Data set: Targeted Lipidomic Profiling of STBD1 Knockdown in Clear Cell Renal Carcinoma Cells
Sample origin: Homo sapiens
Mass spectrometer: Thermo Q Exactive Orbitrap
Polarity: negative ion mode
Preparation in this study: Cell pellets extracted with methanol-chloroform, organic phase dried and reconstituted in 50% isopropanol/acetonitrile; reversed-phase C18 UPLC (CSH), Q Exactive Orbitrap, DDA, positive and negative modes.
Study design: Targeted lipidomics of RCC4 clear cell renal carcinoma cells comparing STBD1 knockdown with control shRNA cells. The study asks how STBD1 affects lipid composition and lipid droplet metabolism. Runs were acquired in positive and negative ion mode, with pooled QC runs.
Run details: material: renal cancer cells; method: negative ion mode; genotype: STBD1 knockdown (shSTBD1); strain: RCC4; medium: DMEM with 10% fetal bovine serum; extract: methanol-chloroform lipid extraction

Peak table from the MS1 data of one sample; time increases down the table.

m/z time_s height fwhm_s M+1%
910.5279 692 3.0e4 15 -
1204.4730 692 2.5e4 8 -
1480.1067 692 2.5e4 6 126
378.1537 692 2.4e4 23 -
257.2123 692 2.4e4 39 -
226.9658 692 2.1e4 48 -
200.9396 692 2.0e4 41 -
248.7740 692 2.0e4 8 -
471.3331 692 1.9e4 31 -
489.2779 692 1.8e4 19 -
309.2075 692 1.8e4 24 -
257.9391 692 1.7e4 54 -
1126.4561 692 1.7e4 8 -
309.1714 692 1.7e4 16 -
958.5403 692 1.7e4 24 -
502.1383 692 1.5e4 21 -
944.7045 693 1.4e5 6 57
1126.6844 693 1.2e5 6 -
1048.6683 693 5.4e4 6 -
818.5947 693 3.5e4 13 -
810.6007 693 2.2e4 21 65
206.9421 693 1.9e4 50 -
249.1744 693 1.9e4 8 -
828.4884 693 1.9e4 13 -
1012.5614 695 2.1e4 19 -
1248.7813 696 1.2e5 6 73
656.5162 696 1.0e5 6 -
772.5484 696 9.8e4 10 34
1170.7658 696 7.9e4 6 75
647.4850 696 5.2e4 6 -
840.5356 696 4.3e4 8 65
225.8970 696 3.4e4 119 -
908.5234 696 3.2e4 6 -
762.5197 696 2.3e4 8 -
241.9463 696 1.9e4 13 -
267.1604 696 1.7e4 14 -
289.8858 696 1.5e4 14 -
325.2025 696 1.2e4 15 -
1061.6382 698 1.4e5 10 50
847.6486 698 1.1e5 13 -
797.6542 698 8.7e4 8 52
915.6353 698 8.1e4 11 59
1129.6256 698 7.7e4 11 50
983.6224 698 5.7e4 11 68
1051.6105 698 4.9e4 10 -
849.6483 698 4.8e4 10 60
1197.6128 698 4.5e4 8 51
674.5033 698 3.9e4 11 -
960.5934 698 2.9e4 13 -
893.6090 698 2.6e4 11 -
823.5671 698 2.5e4 23 -
987.6322 698 2.5e4 10 -
1265.6017 698 2.2e4 16 -
1055.6208 698 2.2e4 8 -
909.6448 698 2.0e4 8 -
942.6509 698 2.0e4 8 -
231.8710 698 1.8e4 41 -
335.8915 698 1.8e4 19 -
976.5095 698 1.7e4 6 -
819.5958 698 1.5e4 11 -
1154.7785 700 1.6e5 8 70
756.5906 700 9.2e4 23 55
673.4999 700 5.0e4 8 -
1222.7643 700 4.7e4 6 -
874.6664 700 3.9e4 6 -
229.9203 700 2.8e4 68 -
873.6255 700 2.3e4 6 -
1053.6103 700 2.3e4 10 -
1119.5968 700 2.1e4 14 68
1187.5852 700 2.1e4 10 -
377.2731 700 2.0e4 39 -
507.8762 700 1.8e4 18 -
255.8222 700 1.7e4 18 -
457.3174 700 1.6e4 21 -
868.5988 700 1.6e4 18 -
281.2123 700 1.5e4 14 -
682.5318 701 7.1e4 10 -
1002.5186 701 3.4e4 19 64
912.5953 701 2.4e4 11 -
822.6362 701 1.5e4 10 -
1138.4977 701 1.5e4 6 -
375.8783 701 1.3e4 16 -
666.5103 701 1.2e4 16 -
992.5380 701 1.2e4 10 -
866.5502 703 1.3e5 11 52
899.6479 703 1.3e5 13 58
934.5373 703 7.7e4 13 43
967.6356 703 6.7e4 11 -
902.6105 703 4.6e4 15 58
1035.6224 703 3.7e4 11 68
856.5221 703 3.1e4 13 -
889.6204 703 2.6e4 10 -
957.6059 703 2.1e4 8 -
1103.6099 703 2.0e4 10 -
1070.5116 703 1.9e4 32 -
285.9090 703 1.8e4 18 -
815.5532 703 1.6e4 8 -
790.5339 703 1.5e4 6 -
299.0024 703 1.2e4 16 -
846.6142 704 9.8e4 14 26
1192.7947 704 4.9e4 6 -
850.6117 704 2.2e4 10 -
1038.5848 704 1.4e4 8 -
833.7946 704 1.3e4 11 -
299.9609 704 1.3e4 10 -
902.5667 704 1.2e4 11 -
709.5443 706 1.3e5 10 46
928.6278 706 9.4e4 18 52
996.6134 706 4.7e4 18 58
708.5475 706 3.6e4 6 -
1022.6326 706 2.8e4 10 63
1064.6032 706 2.8e4 10 -
699.5155 706 2.7e4 13 -
279.8569 706 1.9e4 56 -
883.6934 706 1.6e4 8 -
315.8336 706 1.5e4 13 -
267.8480 706 1.2e4 6 -
769.6239 708 1.3e5 8 53
1166.7787 708 1.2e5 8 64
910.6598 708 4.5e4 11 -
936.6706 708 2.4e4 15 -
443.8659 708 1.7e4 16 -
1129.7484 708 1.6e4 6 -
1090.6177 708 1.5e4 6 -
918.5977 708 1.4e4 11 -
954.6431 709 5.0e4 16 54
205.8394 709 1.6e4 10 -
207.8364 709 1.5e4 13 -
636.8279 709 1.4e4 8 -
806.6307 711 2.8e4 11 -
243.9530 711 2.6e4 10 -
1008.7121 713 1.4e5 7 65
678.6048 713 1.0e5 7 -
972.7377 713 9.3e4 7 53
1494.9405 713 9.2e4 7 78
1154.7165 713 8.1e4 8 -
726.6257 713 3.4e4 8 -
696.6163 713 2.8e4 15 -
733.5809 714 5.5e4 16 -
283.1705 714 4.1e4 140 -
209.0818 714 3.2e4 20 -
387.2392 714 3.0e4 24 -
493.2422 714 2.7e4 15 -
250.9814 714 2.3e4 15 -
706.5609 716 1.6e5 6 30
980.6177 716 1.3e5 8 52
953.5901 716 1.2e5 6 73
746.5698 716 1.2e5 8 46
1060.7127 716 9.6e4 6 -
674.4917 716 9.3e4 6 -
1058.6355 716 9.0e4 6 -
939.6496 716 8.9e4 6 -
675.4958 716 6.5e4 8 -
436.8773 716 6.3e4 11 -
1022.5839 716 6.1e4 10 -
984.6292 716 6.1e4 6 -
880.6714 716 5.2e4 6 -
1021.5778 716 5.1e4 6 -
912.6715 716 4.9e4 21 64
401.9256 716 4.7e4 13 -
943.5613 716 4.3e4 8 85
967.6507 716 3.3e4 8 -
814.5577 716 3.2e4 8 -
1090.5728 716 3.1e4 6 -
239.1288 716 2.8e4 49 -
393.8939 716 2.7e4 18 -
270.2157 716 2.5e4 21 -
254.9265 716 2.4e4 34 -
229.1808 716 2.0e4 123 -
402.8854 716 1.8e4 34 -
239.0928 716 1.6e4 19 -
283.2282 716 1.6e4 82 -
1291.8641 717 7.9e4 8 -
468.8971 717 4.8e4 10 -
300.9025 717 3.6e4 10 -
970.5942 717 3.3e4 10 -
797.6053 717 3.0e4 36 -
1189.7664 717 2.5e4 23 -
605.8890 717 2.4e4 16 -
325.2024 717 1.5e4 57 -
867.6676 719 1.1e5 7 -
934.5775 719 9.2e4 13 48
1002.5655 719 6.3e4 14 45
976.5493 719 4.7e4 14 -
1044.5376 719 3.5e4 11 -
864.6479 719 2.7e4 16 -
373.2237 719 2.5e4 24 -
232.9146 719 2.1e4 13 -
228.1602 719 2.1e4 19 -
810.5629 719 1.7e4 15 -
499.3646 719 1.7e4 113 -
222.8779 719 1.6e4 67 -
431.2598 719 1.5e4 90 -
368.2678 719 1.4e4 41 -
758.5926 721 1.6e5 8 57
840.5738 721 1.4e5 14 42
742.5762 721 1.1e5 11 48
848.6174 721 8.3e4 8 58
780.5943 721 7.3e4 10 50
908.5610 721 6.7e4 13 56
729.6149 721 4.1e4 6 -
1383.8738 721 3.4e4 6 -
898.5321 721 2.5e4 6 -
1070.5511 721 2.5e4 19 -
916.6043 721 2.1e4 6 -
313.2022 721 2.0e4 10 -
724.5257 722 1.5e5 8 48
644.5997 722 4.7e4 6 -
845.6113 722 4.5e4 13 -
870.6618 722 3.8e4 10 -
830.5465 722 2.8e4 8 -
779.4935 722 2.6e4 6 -
778.5662 724 1.6e5 8 58
822.6025 724 1.1e5 8 59
880.6892 724 9.2e4 6 63
995.6628 724 9.2e4 11 63
700.5069 724 5.6e4 6 -
1063.6526 724 5.0e4 10 81
917.6500 724 3.1e4 10 -
1095.7447 724 2.9e4 8 78
856.5605 724 2.5e4 11 -
799.6706 724 2.0e4 8 -
255.8223 724 1.7e4 13 -
824.6181 725 7.6e4 13 48
1072.7136 725 6.4e4 6 65
698.5099 725 5.1e4 6 -
806.6114 725 4.7e4 6 62
985.6371 725 2.6e4 11 -
1053.6234 725 2.1e4 13 -
325.8625 725 1.9e4 16 -
816.5767 725 1.4e4 13 -
243.9530 727 3.0e4 20 -
265.8512 727 1.8e4 15 -
947.6595 729 4.2e4 8 -
901.6662 729 4.2e4 21 61
888.5938 729 3.0e4 6 -
791.4915 729 1.7e4 6 -
1365.9762 729 1.6e4 51 -
207.8365 729 1.3e4 11 -
1037.6373 729 1.3e4 8 -
744.5908 730 3.2e4 23 48
248.9839 730 2.7e4 52 -
1221.8216 732 6.5e4 7 78
871.6953 732 2.3e4 20 -
771.6407 732 1.8e4 7 -
859.6302 732 1.6e4 15 -
768.5921 732 1.5e4 13 -
1565.9611 732 1.2e4 8 -
782.6094 734 2.6e4 7 -
697.5442 734 1.7e4 7 -
257.8194 734 1.4e4 10 -
872.5650 734 1.3e4 11 -
435.8948 734 1.3e4 11 -
248.9654 734 1.2e4 8 -
1206.8103 735 8.6e4 8 74
706.5924 735 3.1e4 5 -
1274.8011 735 2.8e4 8 -
365.8883 735 1.2e4 16 -
845.6797 737 1.1e5 12 -
683.5957 737 1.0e5 16 -
858.6252 737 3.6e4 15 -
700.5272 737 3.1e4 11 -
716.6208 737 2.7e4 7 -
255.1967 737 2.0e4 80 -
527.8722 737 1.8e4 43 -
299.2232 737 1.7e4 51 -
471.3331 737 1.5e4 52 -
810.6828 739 1.6e5 6 59
890.6099 739 1.5e5 6 56
914.6467 739 1.5e5 8 64
754.5667 739 1.3e5 6 63
1238.7533 739 1.1e5 8 72
1384.7566 739 1.1e5 6 56
1134.7886 739 1.0e5 6 62
780.5832 739 9.8e4 8 56
895.6992 739 9.7e4 6 -
933.6924 739 5.5e4 8 83
1197.7849 739 5.1e4 10 71
1306.7392 739 4.9e4 7 -
1060.6510 739 4.2e4 6 65
955.6061 739 3.6e4 6 -
676.5073 739 3.5e4 8 -
674.5096 739 3.4e4 6 -
734.5916 739 3.4e4 6 -
1452.7437 739 3.4e4 6 -
945.5766 739 2.8e4 6 -
207.1388 739 2.5e4 31 -
1265.7689 739 2.5e4 6 -
215.0923 739 1.8e4 54 -
257.1396 739 1.8e4 51 -
1465.9706 739 1.7e4 49 -
203.9407 739 1.5e4 26 -
286.8620 739 1.3e4 20 -
200.9398 739 1.2e4 16 -
266.1517 739 1.2e4 13 -
644.8521 739 1.2e4 31 -
289.1297 739 1.2e4 13 -
956.6161 740 4.9e4 8 55
537.9013 740 2.9e4 54 -
637.5894 740 2.7e4 8 -
341.2700 740 2.6e4 38 -
294.9529 740 2.3e4 70 -
299.9194 740 2.3e4 46 -
459.8848 740 2.2e4 31 -
890.6684 740 1.9e4 39 -
370.8869 740 1.7e4 44 -
576.8647 740 1.5e4 49 -
386.8627 740 1.5e4 28 -
230.8998 740 1.3e4 22 -
854.8315 740 1.3e4 23 -
289.8858 740 1.2e4 18 -
558.8121 740 1.2e4 26 -
343.2495 740 1.2e4 21 -
966.6479 742 1.6e5 7 45
710.6331 742 1.5e5 8 48
866.5920 742 1.2e5 8 52
864.5946 742 1.1e5 7 51
888.6315 742 8.6e4 7 58
784.6676 742 7.3e4 7 -
226.9661 742 1.9e4 17 -
776.8155 742 1.7e4 28 -
443.8661 742 1.7e4 56 -
700.6024 744 1.3e5 8 45
682.5922 744 9.8e4 15 -
709.6113 744 5.3e4 16 -
806.5980 744 4.9e4 16 -
727.6212 744 4.7e4 8 -
684.5888 744 3.6e4 13 45
453.9268 744 2.1e4 44 -
883.7068 744 1.6e4 7 -
532.8671 744 1.3e4 25 -
556.8777 744 1.3e4 25 -
792.5824 745 1.6e5 8 61
692.6208 745 1.3e5 15 44
712.5259 745 8.4e4 7 -
746.5928 745 4.0e4 7 -
848.6185 745 4.0e4 8 59
636.8283 745 3.1e4 52 -
674.5869 745 3.0e4 7 -
704.8156 745 2.3e4 46 -
730.6136 745 1.6e4 7 -
726.5421 745 1.6e4 10 -
530.8681 745 1.2e4 21 -
624.8673 745 1.2e4 26 -
936.6773 747 8.4e4 7 51
885.6794 747 4.3e4 7 -
860.8484 747 1.4e4 26 -
309.2077 747 1.3e4 29 -
248.9659 747 1.2e4 10 -
570.8378 749 2.2e4 51 -
706.8136 749 1.8e4 13 -
574.8499 749 1.5e4 23 -
652.5898 750 1.5e5 8 46
642.5608 750 1.2e5 8 48
812.6188 750 3.8e4 12 60
766.5664 750 2.7e4 7 -
314.2424 750 1.3e4 23 -
692.8550 750 1.3e4 26 -
288.8589 750 1.2e4 15 -
859.6608 752 1.5e5 12 46
864.6715 752 1.4e5 7 58
956.6519 752 7.7e4 8 82
1112.7449 752 7.3e4 7 63
942.6871 752 7.0e4 7 50
978.6480 752 6.6e4 7 -
892.5667 752 4.9e4 11 72
730.5767 752 4.5e4 12 38
878.5933 752 4.5e4 7 -
796.6682 752 4.2e4 7 -
1034.7288 752 4.2e4 7 -
876.5938 752 4.1e4 7 60
880.6034 752 2.0e4 16 -
306.9380 752 1.9e4 54 -
824.5799 753 9.4e4 11 55
694.5919 753 6.5e4 7 -
704.6219 753 5.3e4 10 60
960.5529 753 3.9e4 10 -
786.6028 753 3.8e4 10 66
721.6111 753 2.3e4 7 -
1028.5408 753 1.8e4 11 -
1096.5295 753 1.7e4 8 -
882.5377 753 1.3e4 11 -
1148.6982 755 4.0e4 7 -
1054.6640 755 3.9e4 7 -
248.9867 755 3.2e4 56 -
1280.6641 755 3.0e4 7 -
814.5525 755 2.4e4 13 -
1071.6519 755 2.3e4 7 -
378.1540 755 2.0e4 18 -
1139.7522 755 1.8e4 20 -
375.8785 755 1.5e4 48 -
241.1082 755 1.4e4 49 -
203.9407 755 1.4e4 18 -
207.0661 755 1.3e4 18 -
219.8785 755 1.3e4 16 -
200.9397 755 1.3e4 21 -
1222.7034 757 1.6e5 8 67
668.5762 757 1.3e5 8 -
1144.6882 757 1.1e5 7 58
1290.6915 757 8.1e4 7 75
